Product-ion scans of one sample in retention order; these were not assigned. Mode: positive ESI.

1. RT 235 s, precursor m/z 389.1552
# mass/charge	rel. int.
119.0459	2.4
123.0459	1.8
130.0651	24.7
131.0688	2.0
151.0399	3.5
170.0602	5.9
177.0579	3.6
187.0688	1.8
191.0679	1.8
193.0565	2.2
229.0450	1.8
246.0507	3.0
253.0956	1.9
261.0876	2.7
292.1077	2.5
314.1215	2.6
320.6959	2.0
325.1256	4.2
345.1244	2.0
347.1133	1.9
349.1449	2.1
359.0745	1.9
362.1694	1.8
371.1541	1.9
375.1363	2.0
376.6804	4.6
380.1526	2.2
389.1554	100.0

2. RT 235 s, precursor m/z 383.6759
# mass/charge	rel. int.
85.0282	3.3
107.0839	3.0
108.0881	3.0
130.0656	5.0
131.0464	4.1
153.1325	3.6
155.0135	2.9
187.0766	2.8
189.0650	2.9
194.1310	2.9
229.0857	3.4
231.0407	4.1
239.1149	3.0
257.0784	4.1
271.0878	4.3
313.1369	8.6
315.1467	4.7
337.1177	3.0
354.6783	3.1
368.6748	4.9
369.6683	4.0
370.1805	4.3
372.1086	3.6
374.6692	5.5
375.6906	3.0
376.6718	5.3
381.1965	4.7
383.6768	100.0

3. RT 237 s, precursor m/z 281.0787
# mass/charge	rel. int.
81.0334	10.3
95.0455	14.3
95.0792	14.3
107.0896	10.3
117.0196	13.6
117.0372	14.3
126.9702	12.1
158.9908	27.6
164.1137	12.5
167.0772	14.7
169.0886	13.6
181.0988	10.7
183.1076	14.3
186.0921	12.9
202.1686	11.8
210.0931	11.0
224.0968	12.9
225.0065	17.7
231.9975	20.2
238.0659	11.0
238.1603	11.4
249.0724	20.2
263.1554	11.4
264.1371	10.7
266.0536	11.4
266.1385	11.8
267.0802	11.0
281.0807	100.0

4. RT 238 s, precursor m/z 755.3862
# mass/charge	rel. int.
81.0683	2.6
122.0748	2.6
123.1193	3.4
127.0386	2.8
131.0506	3.5
137.0952	4.1
145.0272	2.7
157.0911	2.8
164.9846	2.7
165.0904	100.0
166.0944	13.1
177.0562	3.9
177.1264	3.0
203.1097	3.2
205.1239	3.9
289.2230	2.8
311.2957	3.4
337.2375	6.6
361.0880	3.7
389.1589	2.9
443.3139	7.2
444.3163	3.8
489.3260	25.6
490.3288	9.6
507.3296	9.6
508.3370	2.8
739.3655	5.8
753.3455	4.7

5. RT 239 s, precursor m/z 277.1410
# mass/charge	rel. int.
95.0853	10.8
123.0403	7.0
128.0700	8.8
149.0211	6.5
151.0039	12.8
161.1195	6.3
169.1044	9.0
170.0575	10.5
173.0842	11.5
173.1402	12.5
176.0425	10.5
187.0724	8.0
191.0851	8.5
219.0864	4.0
221.0676	4.8
229.0894	12.5
231.0502	9.5
254.1529	6.8
258.0743	3.8
260.1048	8.8
275.1573	10.3
277.1418	100.0

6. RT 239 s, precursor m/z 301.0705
# mass/charge	rel. int.
93.0743	11.0
117.0708	10.1
131.0503	12.4
135.0423	10.6
137.0576	7.7
147.0416	13.7
154.0779	8.1
163.0361	8.6
169.0875	9.5
175.0423	21.2
180.0817	8.6
181.0894	27.7
193.0866	8.3
196.1100	14.6
197.1393	14.9
210.1313	9.2
216.0656	11.3
227.0726	9.5
228.0756	8.8
243.0756	9.5
243.1047	22.7
252.7372	10.6
256.1407	7.9
266.1492	14.6
286.0497	100.0
287.0448	25.4
290.0923	11.3
301.0732	93.0

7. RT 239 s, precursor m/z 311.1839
# mass/charge	rel. int.
82.0797	16.5
93.0696	18.7
123.0816	17.6
135.1142	36.0
144.0443	13.9
147.0687	13.5
153.1266	15.7
156.8317	13.5
158.9950	23.2
163.0405	19.1
173.0135	25.1
182.1004	15.7
194.0452	20.6
203.0752	17.2
204.0911	13.5
214.0672	22.5
219.0099	21.0
232.1150	13.9
245.0883	15.0
249.0245	13.9
251.1161	15.4
267.0944	15.0
275.0715	15.7
284.1877	25.9
290.0795	18.0
301.2402	16.1
309.0701	18.3
311.1824	100.0

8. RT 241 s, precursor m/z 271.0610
# mass/charge	rel. int.
81.0497	3.9
81.0733	4.8
93.0657	5.0
95.0891	3.6
109.0698	4.0
115.0745	5.1
122.1091	5.7
126.9728	4.4
132.9584	3.9
133.0270	3.8
133.0654	3.6
141.0744	5.0
153.0166	12.1
156.0473	7.3
165.0673	4.4
186.0936	7.5
187.0951	4.3
189.0576	4.0
202.1686	4.9
203.1063	4.8
212.0726	5.2
226.0532	4.2
228.1436	5.6
229.0471	4.6
244.0650	4.2
249.0428	6.9
255.1137	3.8
271.0624	100.0

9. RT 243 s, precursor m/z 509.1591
# mass/charge	rel. int.
95.0857	5.8
127.0356	9.0
133.0595	6.0
137.1305	5.8
151.1171	5.6
165.0927	5.0
177.0516	5.2
227.0516	4.4
229.0844	6.3
239.2035	5.0
249.0628	4.5
251.0697	66.2
252.0668	7.4
259.1087	4.9
265.0833	19.5
266.0858	7.8
267.0930	9.1
269.0895	13.2
281.0789	88.0
282.0802	25.1
289.0514	7.3
293.2891	6.1
299.0872	15.5
300.0858	8.2
341.1942	5.3
463.2269	10.6
491.2215	4.5
507.2224	100.0

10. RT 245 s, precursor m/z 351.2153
# mass/charge	rel. int.
99.0854	1.6
117.0700	1.2
121.1002	1.1
122.0397	1.2
137.0606	1.3
147.1230	1.1
151.0724	2.0
155.1125	1.1
159.1870	1.2
171.0808	1.2
195.0504	1.8
217.1845	1.3
223.0264	1.7
228.0708	1.2
236.0529	1.7
244.0961	4.7
245.0461	1.6
273.1454	1.1
286.1001	1.6
289.0403	1.2
290.1206	1.1
291.2108	1.4
316.0787	1.5
323.1150	1.2
349.1427	12.9
349.2039	2.3
349.6581	1.1
351.2164	100.0

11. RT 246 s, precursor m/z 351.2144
# mass/charge	rel. int.
95.0830	1.2
121.1037	1.2
130.0725	1.4
147.0422	1.3
149.0480	1.1
183.0584	1.1
191.1173	1.3
197.1335	1.2
211.0801	1.4
213.1064	1.9
215.8094	1.1
217.0212	1.4
217.1563	1.5
229.1406	1.2
231.0544	1.7
235.1614	1.2
247.0837	1.3
248.1488	1.3
259.0963	1.3
271.9286	1.1
286.1301	1.6
289.0290	1.2
294.0898	1.3
314.1785	1.3
332.1456	2.7
339.9849	1.4
349.1475	10.0
351.2155	100.0

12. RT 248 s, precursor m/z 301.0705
# mass/charge	rel. int.
100.0721	4.9
112.9940	3.2
113.0719	3.2
128.0709	32.5
133.0641	3.5
135.0820	5.2
136.0473	3.5
142.0891	14.4
158.0933	3.5
185.0718	3.5
187.0397	4.2
188.0935	25.9
214.1230	3.6
229.0504	8.1
231.0534	4.9
231.1042	5.4
241.0469	4.0
254.2088	4.3
258.0511	43.2
264.1226	3.7
274.0773	4.6
275.0758	3.7
284.0760	5.4
286.0464	44.6
287.0563	6.6
290.0765	3.8
299.0862	8.5
301.0726	100.0

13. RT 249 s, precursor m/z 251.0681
# mass/charge	rel. int.
85.0669	8.1
94.0798	7.7
98.9746	9.8
111.0435	9.0
123.0415	6.8
130.0632	10.7
137.0950	5.1
166.1198	7.3
178.0542	5.1
187.1518	6.2
188.0864	10.4
202.0436	6.4
215.1485	7.3
222.0199	7.5
223.0543	11.5
232.1409	3.6
235.1715	6.0
251.0689	100.0

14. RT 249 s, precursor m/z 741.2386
# mass/charge	rel. int.
85.0283	23.9
125.0591	10.1
127.0425	12.0
133.0630	39.6
135.1155	10.9
137.0555	11.5
153.0186	50.9
161.0575	13.6
162.0546	12.6
167.0698	15.6
177.0537	31.6
179.0671	12.5
181.0797	10.3
191.0693	11.9
207.0637	11.9
271.0597	13.0
273.0759	100.0
274.0786	18.0
281.0791	14.9
284.0684	14.6
285.0751	13.9
312.0558	12.6
313.0721	11.9
315.0854	10.6
330.0733	14.5
345.0960	60.0
346.0958	12.2
510.1443	12.8

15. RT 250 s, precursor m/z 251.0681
# mass/charge	rel. int.
107.0835	12.7
119.0801	8.4
127.0392	8.9
147.1352	4.3
147.1670	6.0
171.1098	11.1
187.1374	10.6
193.0878	4.1
226.0705	8.7
232.1276	5.5
251.0687	100.0

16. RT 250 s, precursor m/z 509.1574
# mass/charge	rel. int.
85.0265	10.0
145.0504	5.9
161.0959	5.9
207.0735	5.2
229.0892	6.1
241.1543	6.1
242.0828	10.1
251.0687	57.3
251.1252	100.0
252.0733	10.4
252.1302	18.4
253.1341	5.6
265.0496	6.7
265.0854	25.0
265.1776	8.1
267.1024	6.2
269.0807	12.0
281.0786	82.9
282.0815	15.1
289.0519	11.4
299.0897	14.3
300.1141	6.1
327.0616	6.1
465.2546	6.3
490.1593	6.7
492.0970	6.2
507.1750	9.6
507.2197	26.5

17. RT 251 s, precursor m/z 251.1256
# mass/charge	rel. int.
85.0265	1.6
95.0876	1.5
98.9719	1.8
99.0634	0.7
100.0464	1.5
111.0825	1.6
118.0389	1.0
122.1017	2.1
125.0621	1.6
131.0873	0.9
145.1042	2.1
152.0602	1.5
155.0523	1.8
160.0790	1.0
164.1099	0.7
164.9812	1.6
166.0910	1.0
187.1062	2.0
193.1167	1.4
206.0641	0.8
207.0960	0.8
215.1399	1.4
233.0914	1.8
235.0809	1.7
235.1708	0.9
251.1263	100.0

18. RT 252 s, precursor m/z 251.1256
# mass/charge	rel. int.
81.0704	2.3
95.0499	1.6
95.0886	1.5
97.1011	2.8
105.0554	2.4
107.0891	2.6
109.0248	2.1
109.1009	1.8
114.9699	2.1
115.0734	2.8
126.0965	2.3
137.0562	1.9
137.0999	2.8
159.9932	2.6
161.1384	2.3
173.0673	1.7
173.1340	2.7
182.0918	1.7
182.1518	2.1
190.0237	1.9
194.9816	2.3
195.0654	2.5
206.0827	2.5
207.1305	2.1
233.0772	2.3
233.0982	1.9
248.8532	2.0
251.1251	100.0

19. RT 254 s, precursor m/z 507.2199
# mass/charge	rel. int.
105.0203	14.0
125.0943	4.9
127.0385	5.7
133.1023	5.1
135.1201	5.8
159.1187	8.1
187.0567	9.7
227.0666	5.5
229.0840	14.2
243.1030	7.9
245.1931	5.1
249.0616	5.1
249.1104	4.9
251.0685	51.1
258.9865	4.5
259.0962	27.3
260.1187	5.4
263.1328	6.4
265.0807	10.5
269.0792	9.4
271.0477	7.5
279.1602	5.3
281.0782	88.5
287.0360	9.9
299.0882	14.0
463.2315	14.9
464.2361	7.9
507.2206	100.0

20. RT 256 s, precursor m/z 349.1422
# mass/charge	rel. int.
81.0697	5.0
127.0424	5.8
131.0150	5.9
133.1031	5.6
144.0474	12.6
149.0259	5.5
184.0719	5.2
187.0425	5.0
190.1624	6.9
197.0152	5.0
210.0532	5.5
213.0673	6.6
220.1084	5.6
232.0616	10.0
233.1875	5.3
235.0790	5.0
261.0311	6.9
267.0977	6.5
284.9985	5.8
286.0872	5.5
293.1724	9.0
306.1404	5.8
318.0687	9.3
328.1144	8.7
331.1543	5.5
332.1497	8.3
345.1555	5.6
349.1410	100.0

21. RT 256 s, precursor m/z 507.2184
# mass/charge	rel. int.
119.0854	4.4
127.0454	3.6
145.0492	4.0
147.1127	3.9
201.1643	4.7
203.1813	8.0
205.0830	5.1
229.0873	7.2
243.1030	4.2
251.0684	45.2
251.1058	5.4
259.0962	21.4
260.1237	5.2
265.0767	5.1
267.1017	3.9
269.0812	9.3
280.1245	8.5
281.0797	100.0
282.0823	7.7
283.0835	4.1
284.1003	3.8
289.0565	8.9
299.0873	19.1
300.0913	4.5
354.2045	3.8
421.2336	3.7
465.2448	3.9
507.2234	36.0

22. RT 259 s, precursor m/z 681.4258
# mass/charge	rel. int.
127.0422	2.3
131.0865	2.6
143.0827	2.7
157.1033	2.3
177.0563	10.3
195.0735	3.2
199.1535	2.6
201.1638	8.2
205.0993	2.3
207.0716	2.7
223.1039	15.4
224.1046	3.4
235.1003	12.0
241.1128	10.3
242.1152	2.4
253.1113	54.0
254.1183	7.0
255.1438	2.5
259.1183	9.7
260.1308	3.1
271.1224	54.6
272.0914	3.5
272.1277	2.7
289.1361	7.2
467.2664	100.0
468.2724	31.7
469.2780	4.1
679.0939	2.3

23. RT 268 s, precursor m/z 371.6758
# mass/charge	rel. int.
85.0282	1.1
111.0602	1.1
176.0396	1.3
177.0572	1.2
195.0250	1.3
202.0876	1.4
217.0899	1.1
229.0869	1.5
244.1176	1.1
249.1183	1.2
271.1227	1.1
279.1191	1.5
292.1301	1.2
307.1557	1.5
326.1026	1.2
326.6656	1.4
328.1520	3.4
329.6598	2.7
335.6672	1.5
340.6571	6.2
341.1590	2.0
349.6618	4.7
350.1662	2.9
351.6661	1.5
354.1051	1.1
362.6669	1.9
363.1678	1.7
371.6757	100.0

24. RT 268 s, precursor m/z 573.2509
# mass/charge	rel. int.
81.0317	5.1
99.0450	1.9
125.0549	3.7
128.0645	2.0
172.0854	2.2
181.0536	2.1
201.1740	2.4
224.1358	2.1
229.0764	2.2
243.1712	2.7
258.0775	2.3
271.0562	3.4
273.1052	2.1
275.1671	4.0
277.0796	1.9
280.0903	2.5
281.1001	2.0
325.1219	2.1
343.1386	2.0
345.2427	18.5
346.2440	5.9
349.1428	4.6
371.6749	6.1
485.1899	2.1
501.2397	3.0
537.2123	4.1
571.2930	2.8
573.2515	100.0

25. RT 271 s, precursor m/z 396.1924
# mass/charge	rel. int.
192.0754	1.2
206.0732	1.0
232.1001	0.9
234.0565	1.3
241.0928	0.9
260.1344	1.4
297.1405	2.4
315.1191	0.9
317.1396	1.6
325.1570	0.9
325.6506	2.4
326.1544	1.3
331.1441	1.1
333.6669	1.5
339.6531	1.2
365.0633	2.8
373.1918	1.2
373.6803	2.2
374.1789	1.1
374.2171	0.9
382.1949	8.8
382.6925	1.2
383.1979	1.3
387.1865	1.6
387.6761	4.0
388.1787	1.5
389.1956	1.2
396.1932	100.0

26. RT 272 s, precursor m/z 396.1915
# mass/charge	rel. int.
165.0900	0.5
167.0131	0.5
192.0711	0.7
201.0782	0.5
206.0715	0.6
229.0984	0.6
240.1030	0.7
281.0748	0.6
293.1351	0.5
297.1420	1.9
325.1569	1.1
325.6555	0.9
331.1348	0.6
333.6676	1.8
334.1653	0.5
340.6774	0.6
365.0643	1.9
373.1977	0.9
373.6843	0.9
382.1937	4.0
382.6954	1.3
383.1980	0.6
383.6944	0.5
387.1832	0.8
387.6793	3.3
388.1818	1.1
389.1846	1.0
396.1920	100.0

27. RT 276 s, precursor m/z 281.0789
# mass/charge	rel. int.
121.0983	11.5
133.0651	6.2
135.0784	9.6
135.1118	11.8
142.9654	19.7
158.9917	7.0
167.0623	15.5
173.0157	8.7
183.1726	7.3
185.0948	8.2
187.0745	11.5
191.0601	13.2
193.1266	8.7
198.1225	7.0
210.1350	9.0
223.1037	10.7
223.2024	10.4
237.1504	6.2
243.0979	6.5
247.0438	9.9
247.0721	7.0
248.1070	11.5
265.2101	8.5
267.0818	13.5
269.1389	11.3
272.1034	13.0
279.2137	7.3
281.0824	100.0

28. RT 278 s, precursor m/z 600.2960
# mass/charge	rel. int.
81.0287	5.7
81.0683	6.1
119.0840	7.1
167.0729	9.9
168.0627	6.4
173.0943	5.8
229.0850	5.7
243.1718	11.4
270.1053	17.9
271.1052	8.2
275.1711	9.3
275.1986	7.1
277.1847	6.4
282.1526	35.2
283.1598	8.8
323.1815	9.1
324.2010	7.1
340.1530	9.8
345.2352	6.2
350.2153	6.3
355.1491	25.8
368.2301	13.6
384.1728	22.9
385.1738	12.3
453.2454	94.8
454.2417	13.0
473.2741	6.1
600.3005	100.0

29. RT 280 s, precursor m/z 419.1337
# mass/charge	rel. int.
82.0753	6.2
95.0746	6.2
119.0849	9.4
162.9948	6.6
191.1096	12.3
211.0254	17.7
211.1070	6.7
229.0832	15.1
265.1399	6.7
268.0718	6.4
283.1775	7.6
303.0438	25.9
304.0479	7.9
308.1117	6.6
330.0696	6.6
341.0201	6.6
344.0852	6.2
350.1728	6.9
359.0360	7.7
362.0908	9.9
374.0620	6.9
382.6511	6.7
389.0868	62.0
390.0897	18.8
404.0883	10.6
404.1328	9.1
417.2213	7.6
419.1365	100.0

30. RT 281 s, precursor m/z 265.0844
# mass/charge	rel. int.
93.0676	34.1
109.1029	53.6
112.9915	54.9
113.0212	50.0
115.0069	32.9
120.0855	36.6
125.0651	31.7
126.0614	50.0
137.0207	46.3
155.0329	31.7
164.0446	41.5
164.0845	25.6
169.8837	48.8
177.0534	100.0
204.1478	37.8
205.0829	31.7
210.1228	48.8
219.0207	72.0
224.0060	36.6
231.0610	50.0
231.0812	39.0
235.0782	54.9
248.1570	39.0
254.0528	39.0
255.0519	61.0
260.7316	28.0
262.0856	32.9
263.1660	35.4

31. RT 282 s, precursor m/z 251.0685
# mass/charge	rel. int.
93.0687	7.3
99.0430	7.9
124.9916	4.5
127.0085	6.9
131.0895	7.9
146.0640	6.4
147.1081	7.3
159.1174	6.9
166.0786	13.1
172.0963	3.0
173.1294	11.3
174.0512	6.9
179.0230	5.4
187.1473	6.0
193.1042	7.3
194.0970	6.9
195.0729	7.9
235.1355	5.4
236.9728	5.8
251.0692	100.0

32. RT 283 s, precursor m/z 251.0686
# mass/charge	rel. int.
79.0532	9.2
95.0863	7.8
113.0968	8.6
120.0856	6.5
124.0490	8.1
134.0711	6.7
141.0217	12.4
145.1001	8.9
155.0852	12.1
185.1373	3.8
193.0019	6.2
209.0821	9.4
211.0909	8.9
221.0760	9.7
224.0422	8.6
251.0704	100.0

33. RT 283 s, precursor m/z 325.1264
# mass/charge	rel. int.
134.0570	2.1
152.0591	1.8
153.0370	1.7
154.0777	2.6
185.0621	2.1
203.0387	1.7
211.0778	3.8
213.0520	2.7
217.0504	3.5
229.0507	3.5
229.0888	1.6
231.0653	3.5
239.0677	8.5
240.0706	3.3
241.0490	7.2
241.0850	1.7
253.0871	4.4
254.0882	2.7
255.0663	3.8
259.0962	1.6
266.0946	1.9
271.0963	10.4
282.0804	3.0
285.0750	2.1
285.1113	5.5
297.1094	6.0
323.1445	5.0
325.1267	100.0

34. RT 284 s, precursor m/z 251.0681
# mass/charge	rel. int.
105.0689	6.8
112.9897	5.0
131.0376	7.7
136.0578	7.3
142.1044	8.1
161.1321	4.7
164.0731	4.3
167.9964	6.5
168.1345	5.4
169.0818	9.9
173.1346	5.6
175.1081	6.8
176.0426	5.7
178.0507	7.7
179.0317	5.4
180.0296	5.9
185.0834	5.4
189.1260	7.2
193.0962	4.7
195.0699	3.8
196.0691	11.5
197.0220	4.7
231.0913	5.4
231.1111	7.0
232.0754	5.7
235.1429	6.8
239.0720	5.0
251.0700	100.0

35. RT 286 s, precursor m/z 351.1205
# mass/charge	rel. int.
110.0703	2.0
123.0803	2.7
135.1181	9.5
144.0903	2.7
153.1295	8.4
161.1412	2.4
163.0396	3.6
174.1418	2.1
187.0775	2.3
194.1188	3.9
218.0535	2.2
259.1133	2.2
259.2088	2.5
269.0771	2.2
282.0509	2.1
288.0953	2.4
290.1097	2.3
294.0989	2.5
298.1505	2.5
307.2129	2.1
309.0757	2.1
309.1041	2.5
331.0983	2.3
332.0161	2.4
349.0600	3.8
349.1422	30.8
349.2014	7.9
351.1194	100.0

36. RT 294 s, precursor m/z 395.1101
# mass/charge	rel. int.
127.0061	10.2
148.0495	11.2
199.1338	10.4
203.0373	12.0
215.0563	10.2
234.1413	10.2
237.0291	12.6
265.1536	12.0
274.1624	11.0
276.0744	11.0
276.1279	9.6
281.0660	10.2
282.1012	12.6
289.0623	13.6
303.0123	12.6
303.1007	13.1
328.1912	9.6
332.1893	11.5
345.1062	9.6
346.0597	11.5
354.1044	12.3
363.0671	12.0
365.0623	12.0
377.0956	10.2
381.1133	13.6
386.1166	10.7
393.1307	17.9
395.1073	100.0

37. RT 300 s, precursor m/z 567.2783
# mass/charge	rel. int.
76.9975	3.8
81.0282	3.8
123.0741	5.6
139.1088	3.8
147.0842	3.8
149.0213	4.0
149.0992	4.0
151.0742	4.7
172.0853	4.1
194.0429	4.7
194.1266	5.2
217.0872	3.8
243.1754	5.5
245.0770	40.9
246.0847	4.8
259.0741	5.0
317.0186	4.0
321.1665	4.9
327.1754	7.5
338.1346	4.4
345.2396	12.0
349.1480	14.7
380.8815	4.1
403.1368	4.4
489.7182	4.2
559.6557	4.5
565.2043	6.5
567.2766	100.0

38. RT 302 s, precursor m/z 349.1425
# mass/charge	rel. int.
79.0533	18.7
135.0631	6.9
135.1193	6.2
142.0826	6.2
145.0828	7.2
145.1064	6.7
153.1329	8.0
157.1049	6.9
158.9940	8.5
163.0462	12.5
169.1221	12.5
215.0249	6.5
229.0623	6.7
230.9832	6.9
235.0056	6.0
242.1255	6.5
255.1382	9.9
265.0784	6.5
267.0898	9.9
281.0869	7.2
293.0017	6.7
297.1483	10.2
302.0634	6.2
330.1693	6.2
333.1646	6.2
347.0999	11.1
347.1708	8.3
349.1393	100.0

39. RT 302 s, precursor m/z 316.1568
# mass/charge	rel. int.
149.0291	27.4
149.0596	17.3
163.0375	49.1
166.0943	25.7
175.0399	25.7
177.0212	18.6
185.1129	21.7
189.0495	32.7
194.0484	100.0
201.0654	16.8
202.0547	26.5
211.0742	17.3
211.1236	17.7
213.0465	26.5
213.8719	20.3
215.0691	18.1
246.1247	22.6
259.0938	22.1
271.1302	20.8
272.0642	35.4
273.0653	20.8
274.0890	19.0
290.1358	17.7
295.1594	16.8
300.0657	34.5
301.0593	23.0
306.1040	22.6
316.1563	37.2

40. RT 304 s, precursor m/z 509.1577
# mass/charge	rel. int.
85.0836	6.1
121.0630	5.9
135.0426	10.7
177.0537	16.0
183.1180	6.2
229.0838	11.2
236.0607	6.7
251.0686	87.4
252.0753	16.0
261.1103	5.5
265.0838	37.3
266.1729	5.5
269.0745	7.4
270.0798	6.2
275.0814	5.6
279.0362	8.1
281.0805	100.0
282.0825	28.5
284.0909	5.8
285.1108	10.1
299.0892	22.6
318.0789	5.9
321.0644	5.5
331.2153	5.5
337.7862	5.6
345.1601	5.9
369.6791	7.8
489.2893	10.1

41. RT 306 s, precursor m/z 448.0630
# mass/charge	rel. int.
88.0751	2.4
114.0892	1.0
136.0207	3.2
160.0227	1.6
165.9781	9.0
167.9908	2.3
193.9773	1.1
194.0089	100.0
195.0118	11.4
196.0042	4.5
281.0778	32.8
282.0840	4.0
448.0638	24.0

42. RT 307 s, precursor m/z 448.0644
# mass/charge	rel. int.
88.0755	2.7
123.0493	1.2
135.1181	1.3
136.0204	2.7
161.0277	2.6
165.9749	3.7
167.9931	3.1
194.0094	100.0
195.0128	11.3
196.0065	8.8
197.0075	1.6
203.1808	1.9
211.1332	1.4
229.0899	3.7
269.0601	1.2
281.0807	43.3
282.0809	7.7
283.0768	3.1
285.1705	2.8
343.0411	1.2
374.0940	1.9
383.2601	1.2
411.1436	1.2
415.0703	2.4
416.0692	1.6
445.1100	1.2
446.1404	1.4
448.0676	15.9

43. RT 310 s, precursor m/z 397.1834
# mass/charge	rel. int.
95.0840	1.8
136.0758	2.4
136.1239	1.8
139.0723	2.3
169.0131	3.8
193.1204	2.2
211.0814	2.0
215.0625	2.3
218.0148	2.6
232.0995	2.0
234.0805	1.8
235.0630	1.8
235.0895	2.1
235.1378	1.8
245.0823	1.9
276.1331	1.9
281.0752	3.3
313.0518	3.5
329.0379	1.9
331.0630	2.1
349.0710	2.2
350.0472	3.5
363.1100	2.0
375.8234	1.9
386.1100	2.4
395.0924	2.5
395.1440	9.3
397.1876	100.0

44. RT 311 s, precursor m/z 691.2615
# mass/charge	rel. int.
355.1508	6.3
356.1563	7.3
425.1297	6.3
443.1678	7.0
444.1811	7.0
458.2000	7.2
497.1797	9.4
498.1801	7.3
499.1669	6.1
511.1612	7.6
512.1570	8.5
513.1725	8.1
523.1564	6.3
523.1934	9.1
524.1569	6.9
525.1733	7.4
526.1838	8.3
530.1688	6.6
530.2189	9.4
551.1929	7.7
556.1971	6.4
568.1889	10.0
597.1951	8.2
597.2374	9.7
641.2275	19.4
645.2128	7.4
659.2330	8.9
691.2650	100.0

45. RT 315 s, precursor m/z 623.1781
# mass/charge	rel. int.
165.0545	7.6
177.0518	10.0
215.0253	7.2
231.0624	8.0
233.0332	8.0
247.9373	7.8
273.0619	8.6
296.0103	10.0
304.0663	9.6
335.0505	10.4
343.1147	8.2
359.0771	7.0
371.0598	9.4
373.0956	7.9
385.0490	9.5
387.1212	9.8
397.0907	18.3
401.0675	62.8
402.0743	7.8
403.1462	8.7
409.0798	28.2
410.0773	12.2
416.0909	36.6
425.1292	13.5
447.0592	14.8
593.6328	7.5
616.1762	14.6
623.1787	100.0

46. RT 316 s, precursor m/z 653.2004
# mass/charge	rel. int.
355.1487	1.4
395.0735	33.3
396.0770	4.2
397.0835	1.5
403.1432	1.0
410.0990	9.5
411.1005	3.0
425.1216	100.0
426.1254	35.5
427.1320	3.8
428.1270	1.2
443.1295	1.3

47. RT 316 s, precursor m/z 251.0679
# mass/charge	rel. int.
82.0709	6.0
83.0485	5.3
107.0879	7.0
109.0276	6.4
111.0402	6.4
126.0051	8.6
129.0469	4.8
138.1060	6.6
149.0608	10.3
155.0839	6.8
157.0843	8.1
163.0726	6.2
171.0170	6.8
193.0614	7.1
193.1499	6.0
195.0678	11.9
198.0338	7.3
206.0486	5.9
209.0539	5.1
209.1287	5.1
210.0115	6.6
219.0481	6.0
219.8719	6.2
221.0796	5.1
230.0639	8.6
233.1835	9.3
234.1608	7.1
251.0700	100.0

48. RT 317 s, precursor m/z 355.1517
# mass/charge	rel. int.
84.0799	3.4
84.9611	1.7
96.0894	1.6
110.0220	1.4
114.9846	1.4
120.0817	1.9
126.0919	1.3
135.1166	1.6
151.0721	1.6
163.0364	11.4
163.1382	1.4
185.0221	3.0
195.1660	1.7
205.0981	2.9
213.0661	1.4
223.0891	1.4
229.0670	1.7
230.0833	1.5
256.1338	1.4
307.0792	1.8
326.0776	1.4
339.2744	1.4
343.0436	1.5
346.0818	1.5
349.0619	6.3
353.0974	1.5
353.2479	2.3
355.1531	100.0

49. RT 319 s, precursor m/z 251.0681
# mass/charge	rel. int.
93.0707	4.2
96.0706	5.2
123.0080	4.5
123.0427	5.5
135.1181	3.4
157.1079	5.8
159.0310	4.5
167.0711	4.5
172.9921	4.0
176.0211	5.2
203.0579	2.3
204.1820	3.1
209.0784	6.0
215.1477	3.6
236.0811	7.0
251.0673	100.0

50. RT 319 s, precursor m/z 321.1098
# mass/charge	rel. int.
95.0874	5.3
106.0682	2.8
117.0687	2.8
120.0896	3.3
147.0138	2.5
160.1087	3.3
177.0855	3.2
206.0275	2.5
212.1042	3.4
229.0792	2.7
241.0805	3.3
241.1284	3.1
246.0518	3.2
249.0381	2.8
259.0961	3.3
265.1625	3.6
280.1295	2.5
281.0801	26.0
282.0820	3.4
287.0978	3.1
289.0865	3.4
299.0905	10.3
305.0930	3.5
309.1067	6.8
319.1039	4.9
319.1541	3.8
319.2267	3.3
321.1123	100.0

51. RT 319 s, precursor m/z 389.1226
# mass/charge	rel. int.
213.0517	2.3
244.0590	2.2
245.0504	3.3
255.0911	2.9
274.0382	4.0
289.0710	2.2
297.0738	2.0
301.0351	2.8
305.0468	2.1
313.0686	13.0
314.0707	2.5
316.0465	3.2
318.0403	2.2
328.0987	3.7
331.0803	14.6
333.0777	3.5
341.0682	3.3
342.0707	2.8
343.0401	2.9
355.0742	2.5
356.0913	12.9
357.0915	2.7
359.0739	7.8
361.0540	2.8
373.0921	5.3
374.0987	7.4
379.1227	3.3
389.1256	100.0

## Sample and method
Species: Citrus sinensis
Mass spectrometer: maXis 4G
Preparation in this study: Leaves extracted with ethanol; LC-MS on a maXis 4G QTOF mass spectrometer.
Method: maXis 4G LC-MS
Extract: ethanol
Material: leaf
Project: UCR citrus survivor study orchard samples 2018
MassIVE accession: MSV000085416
